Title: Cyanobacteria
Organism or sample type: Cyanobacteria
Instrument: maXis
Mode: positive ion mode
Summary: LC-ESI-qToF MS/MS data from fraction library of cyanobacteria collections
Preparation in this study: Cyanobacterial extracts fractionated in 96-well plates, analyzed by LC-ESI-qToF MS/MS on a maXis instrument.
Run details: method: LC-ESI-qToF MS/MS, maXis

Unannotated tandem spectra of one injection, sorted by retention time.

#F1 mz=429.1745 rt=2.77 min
  429.174(100)
  427.209(7)
  413.305(7)
  385.173(9)
  353.213(7)
  351.177(10)
  340.169(7)
  337.150(7)
  332.126(7)
  330.152(7)
  324.147(7)
  286.063(10)
  271.105(7)
  254.163(7)
  251.029(7)
  250.096(7)
  239.091(7)
  237.111(8)
  227.040(7)
  220.006(7)
  218.985(7)
  217.117(7)
  216.144(7)
  205.042(8)
  180.079(7)
  169.108(7)
  163.111(8)
  143.066(7)

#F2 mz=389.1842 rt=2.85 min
  389.181(100)
  387.204(15)
  381.094(8)
  350.037(11)
  347.224(9)
  345.147(11)
  315.753(8)
  287.928(10)
  281.209(8)
  267.115(10)
  264.069(8)
  259.102(9)
  251.998(8)
  240.079(8)
  233.150(9)
  228.031(10)
  220.093(9)
  217.105(16)
  193.083(13)
  192.097(14)
  189.078(11)
  173.078(10)
  155.070(16)
  111.041(11)
  105.069(9)
  97.061(8)
  93.069(9)
  60.034(9)

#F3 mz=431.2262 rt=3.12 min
  431.227(100)
  429.246(9)
  429.169(10)
  428.267(11)
  413.231(8)
  412.268(8)
  411.231(9)
  396.247(9)
  355.172(14)
  315.138(9)
  290.140(9)
  271.117(8)
  243.104(9)
  239.142(9)
  238.142(11)
  228.103(9)
  192.094(8)
  191.111(15)
  185.097(8)
  183.095(12)
  181.133(8)
  181.087(10)
  161.096(8)
  142.068(8)
  139.118(8)
  133.063(8)
  127.039(8)
  119.078(8)

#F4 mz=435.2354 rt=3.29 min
  435.233(100)
  433.220(76)
  432.661(10)
  420.262(11)
  378.158(12)
  352.689(11)
  351.132(10)
  349.705(12)
  349.173(10)
  344.181(10)
  341.166(13)
  309.208(10)
  270.093(12)
  268.017(11)
  265.017(11)
  245.103(10)
  237.084(11)
  223.113(15)
  211.036(11)
  198.107(10)
  188.148(11)
  185.097(11)
  181.117(17)
  173.015(10)
  152.069(12)
  151.072(15)
  115.044(12)
  106.921(10)

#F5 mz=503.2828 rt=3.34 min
  503.284(100)
  501.281(18)
  501.241(11)
  500.266(13)
  500.033(12)
  469.226(12)
  461.228(13)
  460.041(10)
  458.850(11)
  452.211(12)
  417.218(10)
  400.123(10)
  366.163(10)
  359.129(10)
  340.084(11)
  329.157(18)
  322.140(10)
  288.137(10)
  274.098(10)
  237.153(10)
  217.096(10)
  191.058(10)
  190.130(11)
  163.075(10)
  146.811(10)
  126.088(11)
  121.105(11)
  110.068(10)

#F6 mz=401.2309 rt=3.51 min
  401.230(100)
  399.210(46)
  398.946(13)
  386.115(13)
  346.746(12)
  344.168(13)
  341.199(13)
  318.908(14)
  282.342(14)
  281.069(12)
  273.128(13)
  272.119(13)
  261.157(13)
  261.080(16)
  240.885(13)
  231.131(13)
  221.088(13)
  219.076(14)
  218.084(13)
  217.979(12)
  193.130(13)
  177.150(13)
  170.117(13)
  157.020(12)
  151.074(13)
  137.097(14)
  105.069(13)
  95.046(13)

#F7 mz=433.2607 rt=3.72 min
  433.257(75)
  430.767(40)
  408.704(35)
  399.252(31)
  386.279(35)
  381.241(35)
  376.183(32)
  375.164(37)
  367.654(35)
  367.135(32)
  346.119(34)
  322.158(32)
  319.050(37)
  309.923(30)
  299.194(31)
  297.128(35)
  291.121(34)
  283.989(30)
  271.308(30)
  259.137(30)
  244.129(30)
  212.063(39)
  198.076(37)
  161.134(39)
  155.085(30)
  145.013(32)
  136.087(39)
  119.085(100)

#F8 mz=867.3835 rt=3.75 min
  865.358(7)
  819.061(8)
  815.516(8)
  699.075(7)
  573.179(7)
  535.992(9)
  515.226(7)
  513.574(9)
  465.225(8)
  457.177(9)
  455.235(7)
  455.165(16)
  454.170(48)
  453.164(100)
  440.225(7)
  439.201(15)
  438.190(16)
  437.193(65)
  427.238(8)
  375.241(8)
  305.134(8)
  251.145(8)
  223.134(8)
  213.163(7)
  211.082(7)
  183.102(7)
  143.090(7)
  121.103(7)

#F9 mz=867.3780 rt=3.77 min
  864.517(7)
  770.972(7)
  735.442(8)
  730.431(7)
  657.242(7)
  604.145(7)
  528.178(8)
  509.280(7)
  479.312(7)
  455.157(17)
  454.168(45)
  453.165(100)
  439.202(19)
  438.201(17)
  437.193(52)
  405.224(8)
  370.208(9)
  353.168(7)
  344.167(7)
  339.130(8)
  290.144(7)
  285.141(7)
  212.148(7)
  195.141(7)
  191.138(7)
  140.139(7)
  119.078(7)
  98.873(7)

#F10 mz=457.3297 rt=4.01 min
  457.328(100)
  455.300(10)
  455.164(11)
  454.167(15)
  441.314(8)
  429.211(7)
  425.299(8)
  383.838(8)
  379.805(10)
  366.655(9)
  362.861(8)
  329.155(8)
  315.314(7)
  301.170(9)
  285.190(8)
  271.180(8)
  271.139(8)
  261.144(7)
  255.207(9)
  238.896(9)
  235.234(10)
  224.099(8)
  199.098(7)
  197.109(8)
  190.078(8)
  183.083(8)
  159.117(8)
  157.102(9)

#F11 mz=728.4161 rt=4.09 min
  725.469(10)
  708.315(9)
  673.434(9)
  622.129(9)
  614.724(11)
  600.155(9)
  593.130(9)
  533.199(9)
  510.696(10)
  509.285(9)
  455.192(9)
  454.776(9)
  439.193(9)
  438.202(26)
  437.192(100)
  423.225(10)
  416.224(10)
  415.793(10)
  407.222(9)
  403.171(9)
  336.256(9)
  317.070(9)
  316.216(9)
  314.207(9)
  242.088(11)
  237.091(9)
  233.120(9)
  199.095(9)

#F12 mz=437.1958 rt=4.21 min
  437.192(100)
  418.138(11)
  416.041(9)
  396.224(9)
  383.678(10)
  381.036(10)
  367.376(9)
  363.078(9)
  359.378(9)
  351.136(10)
  341.020(12)
  336.168(10)
  319.897(11)
  293.166(9)
  289.177(13)
  286.164(11)
  282.151(10)
  276.132(9)
  257.155(9)
  257.133(9)
  249.146(32)
  236.261(9)
  217.129(10)
  205.092(10)
  201.094(10)
  161.096(9)
  159.109(10)
  125.095(10)

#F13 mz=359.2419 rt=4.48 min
  359.240(100)
  357.200(10)
  357.150(7)
  331.922(8)
  323.209(7)
  321.661(6)
  319.217(8)
  318.666(6)
  308.152(6)
  283.128(6)
  278.951(6)
  270.892(6)
  251.167(7)
  224.931(7)
  219.100(6)
  211.091(9)
  201.102(6)
  199.116(6)
  188.112(6)
  188.069(7)
  175.003(6)
  173.091(6)
  157.105(8)
  133.100(7)
  131.087(8)
  117.067(7)
  111.083(8)
  107.980(6)

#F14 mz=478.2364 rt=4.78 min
  478.229(100)
  476.265(8)
  476.212(9)
  475.325(11)
  437.718(7)
  429.714(8)
  424.261(8)
  413.238(7)
  405.163(8)
  402.679(10)
  396.263(7)
  393.083(7)
  392.878(10)
  386.830(7)
  385.016(7)
  347.999(7)
  338.936(8)
  337.026(7)
  307.150(9)
  306.711(9)
  295.220(7)
  273.147(7)
  249.152(8)
  224.155(7)
  187.115(7)
  141.068(7)
  131.102(7)
  101.094(7)

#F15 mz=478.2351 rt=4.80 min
  478.232(100)
  476.293(6)
  472.271(5)
  471.821(5)
  458.378(5)
  448.195(5)
  447.062(5)
  430.173(5)
  423.409(5)
  414.941(5)
  405.969(4)
  385.157(5)
  384.884(6)
  379.122(4)
  368.112(5)
  364.216(5)
  358.859(6)
  343.148(4)
  342.706(6)
  334.127(4)
  328.905(6)
  281.146(5)
  276.082(4)
  267.118(5)
  262.139(6)
  234.145(5)
  176.058(5)
  140.070(5)

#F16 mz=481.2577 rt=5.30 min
  481.255(100)
  479.313(7)
  479.241(15)
  478.234(10)
  477.362(7)
  450.231(9)
  449.231(7)
  441.337(7)
  421.216(7)
  421.167(7)
  400.438(7)
  399.049(8)
  395.411(7)
  392.192(9)
  389.898(8)
  373.166(7)
  366.937(7)
  320.011(7)
  289.145(7)
  271.131(27)
  233.120(10)
  220.863(7)
  219.106(7)
  207.102(7)
  182.112(7)
  181.111(7)
  140.066(9)
  105.085(7)

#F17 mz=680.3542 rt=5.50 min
  680.354(100)
  678.287(10)
  666.263(8)
  642.391(8)
  581.291(17)
  580.761(9)
  578.983(10)
  532.789(8)
  529.743(8)
  483.220(9)
  482.222(9)
  479.234(8)
  466.234(16)
  438.939(10)
  420.163(8)
  412.302(9)
  411.292(12)
  383.222(9)
  367.169(11)
  325.141(10)
  280.859(10)
  275.154(10)
  224.146(9)
  206.038(10)
  182.122(9)
  157.102(8)
  144.099(9)
  137.097(11)

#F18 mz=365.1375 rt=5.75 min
  365.135(100)
  363.293(6)
  363.252(25)
  363.187(6)
  348.835(6)
  346.241(6)
  345.239(6)
  341.889(6)
  339.108(6)
  337.198(6)
  319.192(7)
  318.073(6)
  317.180(6)
  314.163(7)
  307.178(7)
  305.172(7)
  302.148(6)
  296.936(7)
  291.240(8)
  286.314(8)
  275.137(6)
  263.135(6)
  226.949(9)
  222.136(6)
  219.171(6)
  177.026(7)
  157.022(6)
  101.004(7)

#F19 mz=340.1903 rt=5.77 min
  340.188(32)
  337.826(4)
  331.183(4)
  324.190(4)
  315.240(4)
  301.149(5)
  299.167(9)
  294.263(5)
  281.923(5)
  280.167(8)
  279.236(4)
  278.894(4)
  266.140(5)
  264.852(4)
  259.968(5)
  252.228(5)
  242.119(7)
  241.110(14)
  227.086(19)
  226.083(100)
  224.107(11)
  224.067(6)
  207.104(5)
  200.910(4)
  195.096(7)
  176.105(4)
  161.094(5)
  107.049(5)

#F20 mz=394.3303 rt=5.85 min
  394.330(100)
  392.308(13)
  377.334(9)
  362.895(9)
  362.209(9)
  354.002(10)
  352.155(9)
  349.173(10)
  333.168(9)
  327.690(11)
  325.179(9)
  320.884(8)
  319.164(11)
  304.123(11)
  283.081(11)
  276.142(9)
  249.150(8)
  235.127(8)
  219.914(9)
  211.183(10)
  207.087(10)
  196.015(9)
  195.035(10)
  192.914(8)
  190.149(11)
  167.108(9)
  162.106(9)
  140.995(9)

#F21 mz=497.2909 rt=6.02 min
  497.288(100)
  495.301(20)
  472.206(12)
  455.266(10)
  432.044(10)
  430.957(10)
  393.214(16)
  370.093(12)
  369.687(11)
  345.138(11)
  294.148(11)
  285.104(13)
  264.156(10)
  251.150(15)
  250.152(11)
  249.728(10)
  249.149(90)
  247.140(13)
  229.123(12)
  226.953(26)
  189.123(21)
  175.114(10)
  171.115(16)
  162.997(11)
  161.131(15)
  160.092(10)
  119.085(10)
  118.125(12)

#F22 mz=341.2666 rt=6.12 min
  341.266(100)
  339.243(10)
  312.881(10)
  301.144(8)
  295.156(8)
  279.846(8)
  279.094(7)
  269.107(8)
  251.111(7)
  242.119(8)
  227.090(6)
  226.086(19)
  218.129(9)
  218.027(8)
  179.052(6)
  172.075(8)
  145.099(10)

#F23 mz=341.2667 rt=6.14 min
  341.269(100)
  339.247(5)
  339.174(4)
  325.224(4)
  320.907(4)
  320.681(6)
  318.131(4)
  312.669(4)
  303.149(4)
  301.754(4)
  301.143(6)
  300.200(5)
  295.197(5)
  279.174(4)
  272.888(5)
  262.042(4)
  261.946(4)
  258.203(4)
  253.897(4)
  241.110(6)
  240.104(4)
  232.981(5)
  229.018(5)
  226.084(41)
  224.060(5)
  183.177(5)
  183.113(5)
  137.041(4)

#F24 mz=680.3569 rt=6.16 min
  680.354(100)
  627.372(37)
  598.109(39)
  540.249(37)
  502.882(35)
  479.391(34)
  470.210(35)
  468.198(49)
  436.275(35)
  417.211(35)
  396.287(33)
  385.228(33)
  366.312(33)
  353.161(39)
  350.391(33)
  323.159(35)
  317.208(33)
  231.180(38)
  226.111(34)
  223.093(32)
  219.183(32)
  217.061(33)
  215.086(35)
  185.138(39)
  148.114(33)
  135.077(33)
  121.969(33)
  99.991(35)

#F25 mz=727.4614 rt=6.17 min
  727.462(100)
  725.409(9)
  725.296(8)
  706.424(8)
  688.396(9)
  684.974(11)
  675.076(9)
  643.284(8)
  535.356(10)
  512.933(8)
  503.796(9)
  444.284(9)
  405.163(8)
  353.261(7)
  340.153(8)
  330.213(8)
  307.084(11)
  288.170(8)
  284.919(11)
  271.157(7)
  257.109(7)
  243.936(8)
  241.159(12)
  238.136(8)
  208.097(8)
  190.064(7)
  174.109(10)
  165.076(7)

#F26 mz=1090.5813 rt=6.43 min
  1087.409(11)
  1087.075(9)
  1030.566(10)
  896.328(10)
  877.420(10)
  812.472(9)
  733.462(9)
  726.304(10)
  695.377(23)
  695.202(9)
  694.499(9)
  694.365(100)
  694.084(9)
  677.333(9)
  632.717(11)
  578.217(10)
  561.743(11)
  525.671(9)
  403.119(10)
  397.063(10)
  393.155(11)
  288.153(12)
  277.105(11)
  255.173(10)
  174.929(12)
  151.074(10)
  137.055(11)
  111.077(11)

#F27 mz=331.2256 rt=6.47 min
  331.222(100)
  329.209(10)
  306.381(7)
  289.734(6)
  283.246(7)
  267.190(7)
  261.910(7)
  252.988(7)
  247.973(7)
  247.140(7)
  246.117(18)
  245.118(70)
  240.249(7)
  235.140(7)
  218.094(7)
  214.033(7)
  212.241(7)
  207.139(7)
  204.113(19)
  203.110(7)
  198.988(6)
  151.103(8)
  142.090(8)
  125.943(7)
  121.024(6)
  113.136(7)
  110.034(6)
  55.023(7)

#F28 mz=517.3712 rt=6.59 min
  517.372(100)
  498.501(9)
  493.844(9)
  487.267(8)
  472.937(8)
  472.695(9)
  456.198(11)
  443.119(8)
  438.839(9)
  414.248(10)
  389.140(9)
  346.152(10)
  328.040(8)
  323.130(9)
  315.236(8)
  297.104(8)
  289.060(8)
  279.160(11)
  274.887(8)
  237.112(8)
  235.133(12)
  229.129(9)
  218.006(8)
  206.085(10)
  204.959(8)
  135.049(9)
  109.095(8)
  106.946(8)

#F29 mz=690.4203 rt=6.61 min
  690.414(13)
  665.046(11)
  652.474(12)
  645.442(10)
  635.328(11)
  595.297(53)
  577.294(23)
  526.240(9)
  520.344(12)
  508.229(10)
  483.226(27)
  482.269(11)
  482.213(100)
  481.585(10)
  480.244(19)
  476.263(10)
  385.149(10)
  379.289(10)
  377.257(10)
  329.660(11)
  328.202(10)
  319.186(10)
  282.124(10)
  265.151(12)
  250.090(10)
  239.087(11)
  237.167(13)
  161.119(10)

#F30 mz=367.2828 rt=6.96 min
  367.281(100)
  361.206(4)
  346.160(4)
  339.714(4)
  331.267(4)
  328.920(4)
  317.141(4)
  309.881(4)
  306.858(3)
  301.180(4)
  296.971(4)
  293.909(4)
  291.202(3)
  279.746(5)
  279.150(5)
  271.131(4)
  270.312(4)
  262.297(4)
  252.997(4)
  231.104(3)
  221.108(3)
  213.065(4)
  194.091(4)
  168.054(4)
  146.108(4)
  139.076(5)
  121.102(5)
  51.907(4)

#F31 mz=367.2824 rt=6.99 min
  367.281(100)
  365.261(3)
  364.858(4)
  360.715(3)
  358.394(3)
  357.174(3)
  345.212(3)
  343.894(3)
  341.193(3)
  338.226(3)
  330.250(3)
  310.203(3)
  306.847(3)
  305.211(3)
  304.269(3)
  297.276(3)
  290.734(3)
  262.139(3)
  244.098(3)
  237.121(3)
  236.135(4)
  231.210(3)
  197.025(3)
  168.111(3)
  161.101(4)
  148.082(3)
  83.024(3)
  66.887(3)

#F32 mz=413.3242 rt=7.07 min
  413.323(100)
  411.305(8)
  410.296(4)
  397.727(3)
  396.140(3)
  388.889(3)
  384.880(3)
  384.099(3)
  381.059(3)
  378.228(3)
  371.157(3)
  370.878(7)
  353.939(4)
  350.693(3)
  348.293(3)
  323.950(3)
  321.259(3)
  319.887(3)
  294.944(3)
  282.860(3)
  253.076(4)
  219.090(3)
  212.072(3)
  199.944(3)
  185.152(3)
  184.070(4)
  164.203(3)
  159.064(3)

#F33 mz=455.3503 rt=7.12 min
  455.349(100)
  453.365(8)
  453.323(12)
  453.288(23)
  443.321(8)
  439.378(10)
  438.309(9)
  434.821(8)
  419.429(9)
  414.962(11)
  393.739(10)
  392.690(10)
  364.224(9)
  357.246(8)
  351.200(11)
  344.222(8)
  309.219(9)
  309.062(8)
  301.004(8)
  290.683(8)
  279.117(8)
  271.787(9)
  269.162(11)
  258.110(10)
  228.798(8)
  223.102(8)
  211.111(8)
  178.058(8)

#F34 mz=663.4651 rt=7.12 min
  663.464(100)
  542.801(14)
  531.302(9)
  530.763(9)
  517.180(9)
  460.883(8)
  457.134(8)
  456.358(9)
  423.684(10)
  391.145(9)
  383.218(9)
  375.307(10)
  369.244(8)
  359.222(10)
  350.234(8)
  349.172(9)
  345.250(9)
  275.987(9)
  257.177(10)
  243.157(11)
  235.140(9)
  223.143(9)
  193.094(9)
  187.148(10)
  166.127(9)
  161.134(10)
  161.094(10)
  107.047(10)

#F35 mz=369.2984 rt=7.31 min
  369.297(100)
  367.295(6)
  367.230(24)
  357.275(8)
  321.208(7)
  309.146(7)
  301.204(7)
  293.206(7)
  289.175(9)
  269.141(6)
  261.936(9)
  258.273(6)
  237.118(6)
  189.129(6)
  184.938(6)
  184.000(6)

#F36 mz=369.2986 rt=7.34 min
  369.299(100)
  367.278(10)
  367.225(67)
  366.278(3)
  364.346(3)
  358.093(3)
  335.924(4)
  313.864(3)
  307.085(3)
  302.183(4)
  296.707(5)
  291.196(4)
  273.259(3)
  270.159(3)
  269.273(4)
  258.918(4)
  252.140(5)
  239.223(3)
  228.196(3)
  226.908(3)
  204.143(3)
  174.070(3)
  173.034(4)
  161.132(4)
  157.105(5)
  133.102(4)
  121.101(4)
  107.128(3)

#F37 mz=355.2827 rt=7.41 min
  355.281(100)
  353.264(8)
  352.324(5)
  342.190(6)
  336.300(10)
  331.297(6)
  322.726(6)
  313.292(6)
  299.187(6)
  298.042(6)
  288.921(19)
  280.062(7)
  270.915(6)
  262.929(5)
  220.924(6)
  211.193(6)
  209.158(6)
  192.105(10)
  191.177(6)
  186.054(5)
  184.153(6)
  165.166(6)
  164.081(6)
  163.149(5)
  147.079(6)
  142.157(12)
  122.062(6)
  99.055(6)

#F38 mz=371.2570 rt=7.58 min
  371.253(100)
  369.740(8)
  369.294(38)
  369.241(15)
  368.238(8)
  368.214(8)
  355.246(9)
  345.974(8)
  328.252(8)
  323.177(8)
  314.092(7)
  310.270(8)
  305.948(8)
  302.892(9)
  298.296(8)
  292.229(11)
  290.170(8)
  284.916(8)
  282.897(10)
  250.117(10)
  250.070(7)
  244.123(8)
  228.196(7)
  206.097(9)
  206.049(9)
  151.145(8)
  149.126(9)
  139.040(7)

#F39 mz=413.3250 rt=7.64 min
  413.323(100)
  411.251(11)
  397.352(6)
  393.320(9)
  393.134(7)
  385.355(8)
  379.292(8)
  371.151(7)
  370.870(8)
  365.203(7)
  363.327(7)
  346.181(9)
  340.351(7)
  337.256(9)
  324.199(6)
  299.269(9)
  295.134(6)
  287.160(7)
  278.239(7)
  269.187(6)
  258.224(8)
  258.129(7)
  251.246(6)
  208.941(6)
  177.134(7)
  143.082(6)

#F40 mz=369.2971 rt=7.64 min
  369.296(100)
  367.226(12)
  367.177(7)
  353.732(7)
  334.159(7)
  332.691(6)
  327.149(7)
  323.044(6)
  315.883(6)
  308.837(7)
  298.137(8)
  292.170(9)
  275.193(8)
  263.131(6)
  251.050(6)
  229.032(7)
  219.120(6)
  214.913(6)
  180.988(7)
  163.113(6)
  145.063(6)
  140.893(7)

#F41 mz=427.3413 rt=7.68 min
  427.340(100)
  425.323(2)
  409.340(6)
  406.106(2)
  403.799(2)
  394.259(3)
  391.351(2)
  384.669(2)
  381.381(3)
  381.345(3)
  370.304(2)
  367.332(2)
  346.864(2)
  341.124(2)
  321.908(2)
  315.827(2)
  315.272(2)
  295.241(3)
  283.214(2)
  272.217(2)
  254.097(2)
  250.071(2)
  226.954(5)
  197.050(2)
  188.148(2)
  175.921(2)
  143.932(2)
  105.073(3)

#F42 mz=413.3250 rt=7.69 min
  413.324(100)
  411.329(6)
  411.235(14)
  402.464(8)
  383.323(8)
  381.315(7)
  369.423(7)
  365.204(7)
  353.197(8)
  335.282(6)
  335.198(7)
  333.150(9)
  329.245(6)
  328.155(7)
  317.173(6)
  306.851(7)
  301.139(7)
  293.830(7)
  288.928(6)
  271.161(9)
  229.165(6)
  209.944(7)
  207.130(8)
  202.142(9)
  191.105(9)
  177.169(8)
  140.054(7)
  133.102(8)

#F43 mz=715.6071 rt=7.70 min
  371.301(12)
  370.303(24)
  369.298(100)

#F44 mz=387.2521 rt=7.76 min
  387.250(89)
  385.230(4)
  370.238(4)
  369.241(17)
  329.215(4)
  302.177(6)
  300.164(17)
  299.162(85)
  288.169(6)
  287.162(7)
  275.157(16)
  260.173(5)
  259.162(38)
  258.159(100)
  257.153(8)
  221.112(14)
  218.126(9)
  217.120(48)
  204.105(6)
  194.932(4)
  191.098(5)
  178.096(11)
  170.051(4)
  167.063(4)
  135.077(13)
  123.039(10)

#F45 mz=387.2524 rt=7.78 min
  387.248(50)
  385.220(4)
  384.311(4)
  370.248(6)
  369.235(10)
  349.267(6)
  300.162(10)
  299.160(88)
  287.159(10)
  283.167(4)
  276.162(4)
  275.158(16)
  260.162(5)
  259.160(9)
  258.158(100)
  257.901(4)
  257.147(4)
  233.107(5)
  221.106(6)
  219.117(4)
  218.125(12)
  217.118(36)
  204.110(4)
  181.081(7)
  178.096(5)
  176.115(5)
  135.077(8)
  110.033(4)

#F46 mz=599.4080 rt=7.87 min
  599.415(100)
  584.285(5)
  572.805(6)
  560.878(6)
  555.259(6)
  553.267(7)
  525.822(6)
  487.814(5)
  470.362(8)
  457.336(6)
  420.234(9)
  403.328(6)
  403.296(6)
  384.233(6)
  379.197(10)
  331.913(6)
  321.188(6)
  321.027(6)
  293.074(5)
  284.158(5)
  282.088(5)
  263.128(10)
  238.141(6)
  229.088(5)
  202.910(5)
  183.118(7)
  142.068(6)
  131.087(5)

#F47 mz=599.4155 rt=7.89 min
  599.413(100)
  562.467(8)
  541.347(7)
  535.818(11)
  508.998(8)
  503.263(7)
  485.236(7)
  478.212(7)
  470.319(9)
  445.735(8)
  403.260(8)
  398.160(7)
  386.170(8)
  338.999(8)
  305.062(7)
  285.798(8)
  263.123(8)
  261.116(8)
  240.971(9)
  236.044(8)
  235.131(14)
  233.118(7)
  187.919(7)
  175.106(9)
  173.013(8)
  159.115(8)
  141.071(7)
  123.040(7)

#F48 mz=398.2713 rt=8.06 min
  398.269(100)
  396.263(6)
  395.280(9)
  389.776(7)
  382.295(6)
  381.211(6)
  380.698(7)
  375.743(6)
  373.140(6)
  371.197(7)
  359.910(7)
  358.198(6)
  307.147(8)
  296.306(6)
  295.173(6)
  292.692(5)
  286.312(7)
  273.088(7)
  265.829(5)
  262.920(5)
  214.998(6)
  205.153(6)
  179.103(6)
  174.127(7)
  162.133(5)
  143.080(6)
  99.050(5)
  57.070(7)

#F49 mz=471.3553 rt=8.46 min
  471.361(100)
  469.404(4)
  469.317(4)
  467.788(4)
  465.763(4)
  431.747(4)
  418.383(5)
  412.351(4)
  410.365(4)
  405.268(4)
  360.881(4)
  352.394(5)
  303.142(6)
  276.857(4)
  276.156(4)
  270.987(4)
  237.097(4)
  230.224(4)
  215.176(4)
  203.103(5)
  194.200(5)
  158.082(5)
  147.118(4)
  146.031(5)
  143.092(4)
  123.115(4)
  105.067(4)
  81.107(4)

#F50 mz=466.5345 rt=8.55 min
  466.533(100)
  464.515(4)
  464.331(4)
  452.211(3)
  448.229(3)
  430.796(3)
  421.012(3)
  419.221(4)
  413.333(3)
  404.719(4)
  380.216(4)
  375.365(4)
  366.278(6)
  351.099(3)
  311.976(3)
  306.199(3)
  298.784(3)
  285.104(4)
  235.132(4)
  226.953(4)
  186.976(3)
  183.174(3)
  179.073(3)
  167.170(4)
  167.003(3)
  165.123(3)
  137.041(4)
  107.068(4)

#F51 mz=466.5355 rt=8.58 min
  466.535(100)
  448.435(5)
  432.769(5)
  431.329(8)
  430.202(6)
  403.243(6)
  386.847(5)
  380.853(5)
  376.241(5)
  376.202(6)
  365.935(6)
  363.275(5)
  347.183(5)
  322.087(5)
  308.859(6)
  302.235(5)
  269.227(6)
  263.055(6)
  243.974(5)
  242.285(6)
  226.004(5)
  220.148(6)
  214.258(6)
  211.157(6)
  195.135(6)
  185.130(6)
  176.100(5)
  99.081(7)
